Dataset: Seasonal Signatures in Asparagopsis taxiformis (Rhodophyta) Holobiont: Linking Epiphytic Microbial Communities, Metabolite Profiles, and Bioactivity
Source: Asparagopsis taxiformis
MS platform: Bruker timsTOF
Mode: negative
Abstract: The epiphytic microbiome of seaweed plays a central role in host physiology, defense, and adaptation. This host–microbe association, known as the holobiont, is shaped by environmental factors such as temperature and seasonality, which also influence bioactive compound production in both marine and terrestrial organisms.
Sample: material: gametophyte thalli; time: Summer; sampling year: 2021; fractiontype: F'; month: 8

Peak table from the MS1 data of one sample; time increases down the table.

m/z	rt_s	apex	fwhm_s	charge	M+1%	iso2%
143.9154	20	2.0e3	15	-	-	-
140.9780	21	1.3e3	8	-	-	-
102.9569	28	4.3e3	11	-	-	-
378.7278	28	4.3e3	9	-	-	-
250.7393	28	3.7e3	14	-	-	-
143.0347	28	2.8e3	11	-	-	-
452.9293	29	3.3e3	7	-	-	-
378.7470	29	2.9e3	7	-	-	-
243.0624	31	4.3e3	7	-	-	-
436.6250	31	4.2e3	7	-	-	-
456.9069	31	4.2e3	7	-	-	-
154.9310	31	4.2e3	9	-	-	-
540.9065	31	4.1e3	9	-	-	-
256.8430	31	2.7e3	7	-	-	-
235.0824	31	2.2e3	13	-	-	-
300.9389	33	4.2e3	11	-	-	-
140.9190	33	4.2e3	14	-	-	-
412.9578	33	4.1e3	7	-	-	-
346.9271	33	3.6e3	14	-	-	-
196.8862	33	3.5e3	7	-	-	-
298.9409	33	3.5e3	11	-	-	-
116.9285	33	3.0e3	7	-	-	-
418.0891	35	3.8e3	7	-	-	-
409.9481	35	3.0e3	7	-	-	-
181.0092	35	2.3e3	11	-	-	-
298.6848	35	2.1e3	7	-	-	-
254.8175	37	4.2e3	15	-	-	-
189.0075	37	3.2e3	8	-	-	-
236.9921	37	3.2e3	8	-	-	-
329.0217	38	3.2e3	8	-	-	-
132.9823	38	2.7e3	49	-	-	-
158.0371	38	2.5e3	15	-	-	-
115.0250	38	2.4e3	8	-	-	-
298.7253	38	2.2e3	7	-	-	-
144.0216	38	2.2e3	9	-	-	-
344.9989	38	1.9e3	8	-	-	-
160.9767	38	1.5e3	14	-	-	-
145.0173	38	1.5e3	8	-	-	-
194.9421	40	3.0e3	16	-	-	-
317.0038	40	2.7e3	13	-	-	-
